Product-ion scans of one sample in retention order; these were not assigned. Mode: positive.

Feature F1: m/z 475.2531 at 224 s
```text
(80.0534 37)
(87.0407 9)
(89.0592 80)
(102.0658 18)
(124.0804 44)
(133.0840 100)
(135.0824 10)
(155.0963 28)
(166.0871 14)
(168.1067 18)
(175.0970 8)
(177.1097 26)
(226.1137 6)
(265.1632 9)
(313.1499 8)
(400.9814 7)
(419.2195 9)
(422.2625 6)
(472.2952 18)
(473.2168 9)
(473.2935 6)
(475.2498 100)
```

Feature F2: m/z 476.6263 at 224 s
```text
(80.0535 23)
(87.0411 17)
(89.0591 100)
(102.0681 33)
(124.0805 26)
(129.0568 17)
(133.0838 80)
(134.0855 11)
(146.0925 19)
(155.0971 58)
(164.0771 10)
(166.0905 11)
(177.0789 10)
(177.1107 53)
(180.0947 11)
(199.1216 28)
(209.1317 12)
(221.1393 27)
(415.2572 10)
(426.1434 10)
(474.2691 10)
(474.3361 12)
```

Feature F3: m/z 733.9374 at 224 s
```text
(89.0585 58)
(124.0777 24)
(133.0829 98)
(166.0905 30)
(177.1131 59)
(221.1357 24)
(231.1851 19)
(254.1415 36)
(276.1603 21)
(287.1729 23)
(297.0946 23)
(309.1803 17)
(353.2232 17)
(437.2391 24)
(512.1717 22)
(524.4023 18)
(554.3840 17)
(647.5201 17)
(722.9495 37)
(731.4553 58)
(731.9620 28)
(733.9380 100)
```

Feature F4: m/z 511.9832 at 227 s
```text
(80.0536 18)
(89.0579 72)
(102.0656 24)
(124.0805 20)
(133.0846 100)
(134.0871 11)
(146.0926 19)
(166.0889 13)
(177.1112 44)
(188.1047 13)
(215.1254 67)
(216.1313 11)
(219.1266 9)
(221.1370 40)
(232.1362 12)
(243.1487 23)
(254.1397 10)
(259.1553 13)
(436.2117 9)
(479.2949 15)
(497.2882 11)
(498.3032 8)
```

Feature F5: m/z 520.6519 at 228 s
```text
(80.0539 9)
(87.0427 10)
(89.0581 75)
(102.0652 10)
(117.0901 15)
(124.0795 24)
(131.0676 7)
(133.0845 100)
(144.0784 9)
(146.0934 22)
(155.0990 33)
(164.1031 15)
(177.1117 96)
(178.1155 13)
(199.1232 18)
(210.1241 7)
(221.1387 31)
(232.1262 10)
(243.1560 7)
(265.1638 10)
(503.2902 8)
(518.2940 11)
```

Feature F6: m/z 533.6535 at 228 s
```text
(87.0415 14)
(89.0584 98)
(117.0895 12)
(124.0798 21)
(133.0841 100)
(134.0854 14)
(144.0776 30)
(166.0886 29)
(168.1033 17)
(177.1104 96)
(188.1038 36)
(210.1171 30)
(221.1397 22)
(234.1259 15)
(250.1002 13)
(254.1459 24)
(265.1665 17)
(300.1481 13)
(317.1867 14)
(321.1270 17)
(481.2424 15)
(530.6096 27)
```

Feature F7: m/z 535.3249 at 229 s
```text
(87.0432 21)
(89.0583 55)
(102.0668 17)
(117.0888 10)
(124.0805 25)
(124.1536 7)
(133.0852 100)
(138.0642 8)
(146.0929 14)
(155.0972 23)
(177.1106 71)
(199.1203 15)
(210.1127 10)
(221.1383 19)
(254.1433 8)
(265.1676 12)
(313.1500 7)
(390.1754 8)
(437.2375 9)
(532.2453 10)
(533.2560 23)
(533.2928 9)
```

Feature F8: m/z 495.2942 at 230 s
```text
(368.3302 3)
(396.3246 19)
(397.3316 6)
(413.3284 3)
(414.3362 100)
(415.3386 33)
(416.3398 5)
(495.2956 20)
```

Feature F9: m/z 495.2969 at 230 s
```text
(368.3260 5)
(396.3261 20)
(397.3268 4)
(413.3264 3)
(414.3363 100)
(415.3395 28)
(416.3431 3)
(495.2984 27)
```

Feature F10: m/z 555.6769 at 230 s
```text
(89.0587 86)
(90.0615 14)
(103.0427 11)
(124.0789 19)
(131.0688 19)
(133.0845 100)
(144.0742 16)
(146.0904 37)
(164.1061 11)
(166.0865 41)
(177.1104 90)
(188.1037 29)
(190.1192 18)
(210.1136 22)
(215.1258 91)
(221.1349 46)
(232.1329 19)
(243.1541 33)
(265.1672 17)
(485.2946 11)
(523.3329 17)
(541.3228 15)
```

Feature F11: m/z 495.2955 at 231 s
```text
(368.3291 4)
(396.3257 15)
(397.3271 5)
(413.3239 2)
(414.3358 100)
(415.3387 24)
(416.3427 3)
(495.2966 19)
```

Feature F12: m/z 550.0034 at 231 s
```text
(80.0532 34)
(89.0580 80)
(102.0676 34)
(124.0787 54)
(131.9077 15)
(133.0847 100)
(146.0937 14)
(155.0976 84)
(163.1186 16)
(177.1101 77)
(199.1243 34)
(221.1309 30)
(243.1503 33)
(252.1643 12)
(253.1391 16)
(339.7312 14)
(374.7339 14)
(377.1331 13)
(496.2982 16)
(531.3009 14)
(547.3236 51)
(548.3296 19)
```

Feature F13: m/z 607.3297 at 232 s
```text
(177.1119 2)
(180.1009 7)
(181.1075 2)
(195.0943 2)
(199.1250 2)
(216.1312 2)
(232.1274 2)
(287.1401 2)
(301.1523 14)
(302.1438 2)
(303.1656 5)
(315.1310 3)
(317.0859 1)
(317.1495 15)
(325.0883 1)
(485.2667 1)
(524.6643 1)
(578.9428 1)
(585.6566 2)
(604.3582 2)
(604.3947 2)
(607.3281 100)
```

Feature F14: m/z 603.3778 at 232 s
```text
(89.0587 9)
(99.0415 4)
(133.0812 13)
(215.1272 100)
(216.1326 14)
(241.1452 10)
(259.1563 11)
(301.1525 8)
(303.1797 16)
(304.1801 11)
(317.1459 4)
(347.2096 13)
(391.2370 7)
(435.2601 4)
(479.2853 4)
(507.2918 3)
(567.3339 11)
(577.6831 3)
(585.3522 13)
(590.6507 4)
(601.3365 7)
(603.3808 20)
```

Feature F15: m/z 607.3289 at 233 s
```text
(133.0841 6)
(167.0598 4)
(180.0993 7)
(182.0826 6)
(191.0697 4)
(215.1250 4)
(216.1281 9)
(221.1350 6)
(263.1386 8)
(301.1541 11)
(303.1706 5)
(315.1354 6)
(317.1455 27)
(318.1500 7)
(396.6632 4)
(488.2908 4)
(528.2230 4)
(529.7837 4)
(582.1818 4)
(604.3932 5)
(605.2603 4)
(607.3292 100)
```

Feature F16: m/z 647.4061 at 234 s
```text
(89.0573 6)
(115.0739 4)
(133.0862 10)
(197.1144 9)
(198.1192 4)
(215.1273 100)
(216.1279 13)
(221.1393 7)
(241.1488 5)
(259.1498 16)
(260.1525 5)
(303.1785 20)
(329.2005 6)
(347.2007 10)
(359.0568 5)
(538.1545 4)
(611.3568 7)
(612.3585 4)
(629.3723 30)
(644.0135 4)
(644.2729 4)
(647.4022 28)
```

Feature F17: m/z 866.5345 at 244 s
```text
(82.0346 10)
(133.0811 11)
(134.0840 14)
(165.0787 11)
(177.1127 14)
(197.1151 14)
(209.1112 10)
(215.1256 99)
(259.1562 28)
(268.1643 11)
(338.1314 10)
(347.2027 11)
(350.2211 11)
(395.1318 11)
(426.7305 10)
(464.1755 10)
(595.2393 11)
(742.0221 12)
(763.2850 11)
(789.2413 11)
(863.9483 12)
(866.5383 100)
```

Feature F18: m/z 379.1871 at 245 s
```text
(109.1021 8)
(110.0599 10)
(120.0842 10)
(131.0870 16)
(149.1253 10)
(167.0858 8)
(184.0953 8)
(186.0514 9)
(189.1141 12)
(209.1432 8)
(217.0490 9)
(314.1817 9)
(315.2162 9)
(319.1907 9)
(321.1629 10)
(347.2434 8)
(356.2576 9)
(357.2096 13)
(359.2263 10)
(369.1671 11)
(377.1843 9)
(379.1824 100)
```

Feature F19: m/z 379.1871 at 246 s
```text
(97.0267 7)
(130.0621 6)
(144.0417 9)
(171.1140 5)
(175.1019 8)
(176.1113 5)
(185.1287 6)
(213.1114 9)
(214.1280 8)
(236.1284 6)
(244.1351 8)
(254.0781 10)
(264.1965 6)
(274.2166 6)
(278.2219 5)
(286.0854 7)
(310.0596 5)
(313.1805 6)
(360.1792 7)
(364.1774 6)
(370.2013 8)
(379.1906 100)
```

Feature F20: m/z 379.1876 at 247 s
```text
(81.0272 11)
(125.0935 8)
(161.0412 11)
(173.0785 11)
(199.1423 14)
(200.1092 7)
(207.0911 7)
(282.7280 8)
(294.0794 9)
(303.8093 13)
(310.0258 7)
(313.2304 11)
(315.8001 8)
(318.1768 8)
(321.3735 11)
(347.1577 7)
(358.1299 11)
(359.2266 8)
(361.0215 7)
(361.6652 13)
(377.1990 9)
(379.1870 100)
```

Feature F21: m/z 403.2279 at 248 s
```text
(115.0787 5)
(139.0039 6)
(145.0990 5)
(147.0805 6)
(151.0063 7)
(151.0973 5)
(156.0764 7)
(172.1319 6)
(193.0470 14)
(207.1204 5)
(231.0920 6)
(241.1889 6)
(305.2272 6)
(313.0724 5)
(336.0417 6)
(339.2414 6)
(340.2431 6)
(349.2210 5)
(359.0759 6)
(378.9257 5)
(385.1685 7)
(403.2327 100)
```

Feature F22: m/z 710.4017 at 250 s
```text
(187.0742 14)
(269.0690 14)
(279.2000 13)
(310.2042 14)
(339.1437 12)
(341.1363 14)
(345.1326 16)
(383.1622 15)
(452.7261 14)
(507.2726 12)
(532.9580 12)
(538.3018 15)
(539.0979 13)
(542.8152 11)
(585.3149 18)
(586.3178 25)
(609.5424 14)
(614.9868 11)
(661.2042 12)
(707.7574 12)
(708.0410 12)
(710.3947 100)
```

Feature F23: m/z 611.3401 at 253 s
```text
(124.0804 30)
(150.0902 36)
(151.0953 27)
(168.1013 69)
(169.1041 15)
(193.1226 12)
(201.1218 12)
(217.0402 12)
(232.0910 10)
(275.1724 40)
(286.0812 10)
(293.1822 100)
(294.1106 10)
(409.2083 13)
(465.2184 13)
(476.3253 14)
(532.6543 11)
(577.2007 11)
(599.3845 10)
(608.8336 11)
(609.3267 19)
(611.3429 65)
```

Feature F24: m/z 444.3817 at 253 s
```text
(103.0401 4)
(126.0893 4)
(143.1056 14)
(144.1112 5)
(173.1306 4)
(179.1034 5)
(204.0194 5)
(204.1365 4)
(205.0711 4)
(221.1457 5)
(229.7833 5)
(262.9885 4)
(268.1385 5)
(327.2269 4)
(344.2061 4)
(371.7450 5)
(373.2351 7)
(409.2890 5)
(425.2769 9)
(429.2956 5)
(442.3015 5)
(444.3830 100)
```

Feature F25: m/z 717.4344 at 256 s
```text
(169.1013 5)
(188.0707 5)
(188.1457 5)
(195.9637 5)
(222.1483 5)
(267.1705 8)
(277.1941 8)
(295.2002 5)
(313.2159 27)
(314.2146 6)
(338.6730 6)
(341.2090 10)
(341.9500 5)
(349.0631 5)
(359.1879 16)
(359.2244 100)
(360.2245 23)
(361.2316 18)
(385.1694 5)
(420.2315 5)
(433.1915 6)
(715.4902 5)
```

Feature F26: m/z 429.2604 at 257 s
```text
(132.0934 4)
(134.1059 4)
(135.1110 3)
(175.1128 6)
(181.1056 3)
(191.1041 7)
(192.1006 4)
(193.1180 3)
(209.1487 3)
(214.9166 4)
(257.1464 4)
(309.2474 4)
(327.1678 3)
(329.2253 4)
(341.1159 4)
(411.2429 3)
(418.2258 3)
(427.1602 4)
(427.2382 16)
(427.2961 4)
(427.3427 7)
(429.2565 100)
```

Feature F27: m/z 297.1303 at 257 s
```text
(83.0868 7)
(95.0859 5)
(113.0525 10)
(130.9308 5)
(151.1097 6)
(163.0344 5)
(171.1389 5)
(195.0302 6)
(201.1607 5)
(221.1312 8)
(233.1195 8)
(237.1126 21)
(267.2176 9)
(275.0829 7)
(277.1791 6)
(277.2100 7)
(281.0296 7)
(283.0671 6)
(293.1198 5)
(295.1067 8)
(295.1465 12)
(297.1268 100)
```

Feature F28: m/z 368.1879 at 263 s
```text
(98.0582 9)
(116.0725 15)
(132.0102 11)
(160.0465 13)
(161.1314 8)
(162.1296 14)
(165.1242 9)
(168.9773 9)
(170.9645 8)
(192.0832 9)
(198.0942 9)
(227.1727 9)
(243.9399 8)
(274.9322 9)
(292.1438 10)
(308.1664 19)
(308.8779 11)
(322.1825 18)
(323.1940 9)
(350.2852 9)
(361.1305 8)
(368.1854 100)
```

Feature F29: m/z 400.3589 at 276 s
```text
(398.3411 25)
(400.3570 100)
```

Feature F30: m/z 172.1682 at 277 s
```text
(96.9351 9)
(147.9434 9)
(148.9772 7)
(172.1702 100)
```

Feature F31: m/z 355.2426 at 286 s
```text
(95.0841 8)
(121.1015 9)
(123.1152 8)
(131.0856 8)
(134.0871 9)
(135.1189 9)
(149.1299 9)
(162.0980 8)
(172.1672 7)
(233.0075 7)
(266.2461 8)
(279.1076 7)
(287.0698 8)
(292.1383 9)
(307.1365 7)
(315.8734 16)
(319.2262 6)
(323.1404 8)
(334.0405 6)
(339.0908 7)
(353.2297 8)
(355.2470 100)
```

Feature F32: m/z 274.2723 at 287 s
```text
(88.0785 8)
(99.0817 7)
(106.0832 6)
(111.1126 5)
(117.0677 8)
(133.0955 5)
(156.1003 4)
(171.1348 7)
(176.9427 5)
(178.1252 5)
(179.1062 5)
(185.1299 8)
(187.0409 6)
(190.9777 5)
(193.0515 4)
(221.1525 7)
(234.9043 6)
(239.9902 5)
(255.0919 4)
(256.2618 14)
(257.2681 5)
(274.2714 100)
```

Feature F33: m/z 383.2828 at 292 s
```text
(171.1370 100)
(172.1404 13)
(365.2532 14)
```

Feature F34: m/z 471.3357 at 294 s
```text
(89.0590 3)
(133.0841 3)
(171.1366 100)
(172.1399 11)
(453.3047 14)
(454.3081 5)
(471.3332 3)
```

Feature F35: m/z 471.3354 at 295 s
```text
(89.0592 3)
(133.0853 4)
(171.1367 100)
(172.1400 9)
(177.1114 2)
(453.3052 14)
(454.3106 5)
(471.3343 4)
```

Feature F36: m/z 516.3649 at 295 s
```text
(89.0587 5)
(133.0849 5)
(171.1368 100)
(172.1405 11)
(497.3326 18)
(498.3339 5)
(514.3586 24)
```

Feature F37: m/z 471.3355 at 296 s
```text
(89.0591 3)
(133.0849 4)
(171.1370 100)
(172.1406 12)
(453.3043 17)
(454.3090 6)
(471.3346 5)
```

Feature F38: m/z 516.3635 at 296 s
```text
(89.0588 4)
(133.0849 5)
(171.1368 100)
(172.1404 10)
(497.3307 21)
(498.3353 5)
(514.3573 27)
```

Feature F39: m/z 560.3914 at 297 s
```text
(89.0589 6)
(133.0853 6)
(171.1369 100)
(172.1410 12)
(177.1108 3)
(303.2155 2)
(541.3572 24)
(542.3613 7)
(558.3841 51)
(560.3904 3)
```

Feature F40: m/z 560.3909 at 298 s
```text
(89.0586 4)
(133.0847 5)
(171.1367 100)
(172.1402 10)
(177.1113 3)
(303.2147 2)
(541.3584 24)
(542.3619 7)
(558.3852 53)
(560.3920 4)
```

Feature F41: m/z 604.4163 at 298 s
```text
(89.0590 6)
(133.0854 6)
(171.1368 100)
(172.1402 12)
(177.1108 2)
(585.3839 13)
(586.3888 5)
(602.4112 51)
(604.4152 4)
```

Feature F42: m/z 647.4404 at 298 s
```text
(89.0585 11)
(133.0849 6)
(171.1366 100)
(172.1406 15)
(629.4128 12)
(630.4144 6)
(647.4413 20)
```

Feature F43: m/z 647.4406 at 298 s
```text
(89.0588 7)
(133.0851 6)
(171.1370 100)
(172.1397 9)
(177.1094 2)
(629.4124 17)
(630.4185 7)
(647.4413 29)
```

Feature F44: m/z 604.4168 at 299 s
```text
(89.0591 6)
(133.0842 7)
(171.1368 100)
(172.1404 10)
(177.1105 2)
(585.3849 16)
(586.3875 4)
(602.4108 46)
(604.4157 3)
```

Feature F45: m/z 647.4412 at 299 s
```text
(89.0583 6)
(133.0846 8)
(171.1368 100)
(172.1402 11)
(177.1104 3)
(629.4103 13)
(630.4175 5)
(647.4413 21)
```

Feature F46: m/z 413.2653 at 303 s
```text
(80.0550 5)
(109.0986 5)
(121.0964 5)
(129.1009 5)
(131.0694 5)
(133.0848 11)
(152.8907 5)
(171.1354 24)
(172.1393 10)
(229.1362 5)
(238.0629 4)
(261.0344 5)
(262.7391 4)
(265.2523 5)
(373.1446 5)
(385.6794 5)
(391.1588 5)
(394.2108 5)
(394.2978 5)
(397.2737 7)
(411.1893 5)
(413.2654 100)
```

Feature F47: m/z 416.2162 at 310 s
```text
(94.0730 2)
(95.0858 2)
(119.0845 100)
(120.0869 20)
(133.0613 4)
(135.0606 3)
(135.0798 23)
(136.0803 7)
(147.0649 5)
(215.1217 3)
(221.1531 3)
(222.9676 3)
(269.1088 2)
(281.1472 9)
(341.2063 2)
(357.1466 4)
(373.1333 3)
(391.1515 5)
(409.1553 7)
(412.1972 2)
(414.2661 2)
(416.2120 5)
```

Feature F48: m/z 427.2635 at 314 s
```text
(109.0977 6)
(126.0441 8)
(142.0268 6)
(161.0550 6)
(197.0296 8)
(210.1413 6)
(233.1528 9)
(253.1929 6)
(279.2296 7)
(285.2415 100)
(286.2481 10)
(287.1683 8)
(337.1978 6)
(356.1362 8)
(387.1585 7)
(389.2727 9)
(405.1575 7)
(408.2467 26)
(409.2605 8)
(424.3464 11)
(425.3590 12)
(427.2635 11)
```

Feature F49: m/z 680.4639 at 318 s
```text
(87.0417 7)
(91.0527 8)
(133.0851 8)
(161.1308 7)
(175.1446 7)
(251.1597 7)
(301.1665 7)
(331.2055 9)
(335.1659 24)
(336.1759 17)
(348.2073 7)
(359.2214 8)
(367.1920 8)
(448.2000 8)
(465.1432 8)
(505.3486 7)
(639.4298 7)
(659.4240 8)
(663.3919 12)
(677.3353 8)
(677.4062 29)
(680.4631 100)
```

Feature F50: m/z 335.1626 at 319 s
```text
(93.0588 8)
(99.1147 5)
(127.1491 8)
(135.0776 14)
(135.1104 8)
(136.9315 8)
(137.0485 7)
(151.1473 8)
(160.0740 7)
(166.0527 9)
(189.1619 5)
(199.1344 7)
(215.1769 6)
(219.0504 7)
(239.0711 6)
(249.1775 6)
(257.1840 10)
(296.8448 7)
(297.2308 6)
(299.2386 6)
(319.2894 9)
(335.1592 100)
```

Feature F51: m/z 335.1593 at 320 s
```text
(83.0464 8)
(85.1020 7)
(115.0563 5)
(119.0832 9)
(163.0277 7)
(210.2183 9)
(225.0616 6)
(257.1735 5)
(261.1688 8)
(279.2308 5)
(300.7988 6)
(322.1285 8)
(333.1708 7)
(333.2029 9)
(335.1608 100)
```

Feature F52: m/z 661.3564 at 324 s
```text
(109.1014 10)
(127.0751 10)
(133.0858 20)
(255.1695 10)
(291.2471 11)
(300.1970 12)
(321.1875 11)
(330.2092 16)
(335.1654 100)
(336.1648 16)
(337.1741 11)
(349.1846 45)
(350.1841 12)
(353.1691 21)
(353.2155 14)
(367.1902 21)
(481.2732 18)
(482.2789 12)
(552.3618 10)
(583.3221 17)
(620.3243 14)
(659.3803 15)
```

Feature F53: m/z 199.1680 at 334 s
```text
(81.0696 4)
(128.9456 5)
(130.9518 3)
(155.9696 3)
(158.9616 3)
(180.1151 5)
(193.9898 4)
(199.1673 100)
```

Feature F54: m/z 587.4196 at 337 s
```text
(89.0590 6)
(133.0864 4)
(177.1113 2)
(199.1685 100)
(200.1722 12)
(569.3911 14)
(570.3946 4)
(587.4209 11)
```

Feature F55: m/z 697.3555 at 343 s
```text
(87.0433 8)
(113.1451 10)
(144.0779 14)
(221.1391 11)
(257.2228 9)
(309.1826 12)
(339.2492 9)
(349.1870 11)
(371.1657 100)
(372.1620 20)
(415.2650 7)
(487.2770 8)
(510.3241 8)
(526.2097 8)
(555.0315 8)
(605.4278 10)
(645.8813 10)
(688.0099 7)
(694.0633 8)
(694.4756 12)
(695.3028 8)
(695.4487 11)
```

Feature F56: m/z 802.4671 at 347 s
```text
(99.9427 7)
(131.0706 7)
(143.0313 12)
(155.0208 8)
(195.0057 11)
(223.1438 8)
(223.1731 8)
(283.0067 6)
(433.1892 8)
(433.2329 74)
(434.2302 20)
(453.8218 9)
(476.2747 100)
(477.2788 26)
(477.3463 7)
(519.7407 8)
(747.2258 7)
(778.7911 7)
(798.5654 7)
(799.4716 9)
(799.5140 7)
(800.6078 11)
```

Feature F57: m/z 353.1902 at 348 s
```text
(83.0086 7)
(95.0877 8)
(109.0985 6)
(132.0913 4)
(144.0903 6)
(151.1465 20)
(176.1125 7)
(233.1512 5)
(238.1211 6)
(272.8777 7)
(293.1744 16)
(310.3087 7)
(334.7587 7)
(335.2738 10)
(336.2470 6)
(351.2102 9)
(351.2533 7)
(353.1954 100)
```

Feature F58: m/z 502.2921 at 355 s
```text
(80.0568 29)
(93.0677 24)
(117.0788 22)
(123.1143 42)
(160.0320 23)
(195.0023 41)
(203.1779 42)
(222.9723 27)
(271.2156 23)
(337.1642 25)
(340.2845 22)
(415.1819 52)
(416.1828 27)
(433.1924 80)
(438.1890 24)
(439.2068 28)
(441.2280 46)
(442.2392 23)
(456.2150 31)
(457.2156 25)
(459.2524 100)
(460.2470 45)
```

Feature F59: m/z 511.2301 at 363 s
```text
(89.0573 18)
(99.0804 11)
(131.0901 15)
(133.0867 17)
(135.1169 10)
(140.0799 10)
(144.0755 11)
(178.1028 10)
(253.2209 14)
(330.1405 14)
(341.3033 15)
(379.1932 12)
(380.2105 10)
(393.2074 11)
(395.2186 13)
(414.2164 10)
(416.1911 10)
(434.1910 12)
(491.3827 14)
(509.2585 11)
(509.3940 18)
(511.2359 100)
```

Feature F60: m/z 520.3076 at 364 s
```text
(81.0677 13)
(95.0813 9)
(107.0486 7)
(120.0825 7)
(133.0995 10)
(139.1055 6)
(147.1124 15)
(171.1188 6)
(203.1796 100)
(204.1807 22)
(221.1898 7)
(281.2018 6)
(324.2189 7)
(381.2618 12)
(383.2455 12)
(430.1782 7)
(443.2653 51)
(443.3051 10)
(465.2558 8)
(499.1581 7)
(499.2322 11)
(520.3100 14)
```

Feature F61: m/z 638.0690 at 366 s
```text
(85.0989 16)
(89.0579 100)
(121.0638 32)
(124.0805 16)
(127.1483 19)
(133.0858 81)
(144.0764 21)
(165.0863 17)
(166.0895 15)
(177.1130 51)
(199.1248 23)
(221.1353 29)
(243.1505 29)
(247.2050 36)
(254.1402 16)
(291.2284 29)
(335.2569 15)
(539.2853 16)
(629.4229 20)
(636.0750 62)
(636.4026 52)
(638.0627 17)
```

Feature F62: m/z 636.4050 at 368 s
```text
(85.0999 14)
(87.0436 12)
(89.0585 81)
(117.0908 18)
(121.0621 17)
(124.0793 18)
(127.1458 20)
(131.0675 16)
(133.0845 100)
(144.0745 13)
(165.0898 15)
(177.1119 62)
(199.1270 18)
(221.1370 12)
(247.2044 27)
(265.1628 12)
(291.2304 26)
(630.3959 22)
(630.7377 20)
(634.4188 26)
(634.7554 20)
(636.4060 70)
```

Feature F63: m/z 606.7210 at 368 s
```text
(85.1004 27)
(87.0423 16)
(89.0585 80)
(102.0670 22)
(121.0638 29)
(124.0804 20)
(127.1456 14)
(133.0845 100)
(134.0882 9)
(146.0933 16)
(165.0902 12)
(177.1105 51)
(199.1242 19)
(221.1359 17)
(227.2013 13)
(247.2047 29)
(291.2285 20)
(407.2052 12)
(451.2283 11)
(601.0438 10)
(601.3799 18)
(606.7227 21)
```

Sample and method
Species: Homo sapiens
Mass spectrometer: maXis impact HD
Study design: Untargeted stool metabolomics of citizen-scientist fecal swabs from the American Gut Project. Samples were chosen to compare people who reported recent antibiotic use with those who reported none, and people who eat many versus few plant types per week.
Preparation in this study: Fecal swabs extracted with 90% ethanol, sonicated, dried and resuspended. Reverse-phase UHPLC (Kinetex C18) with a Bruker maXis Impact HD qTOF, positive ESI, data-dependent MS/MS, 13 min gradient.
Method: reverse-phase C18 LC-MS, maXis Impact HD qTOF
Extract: 90% ethanol-water
Material: stool (fecal swab)
Title: American Gut Phase 1 - Metabolomics
Keywords: human, stool, fecal, metabolome
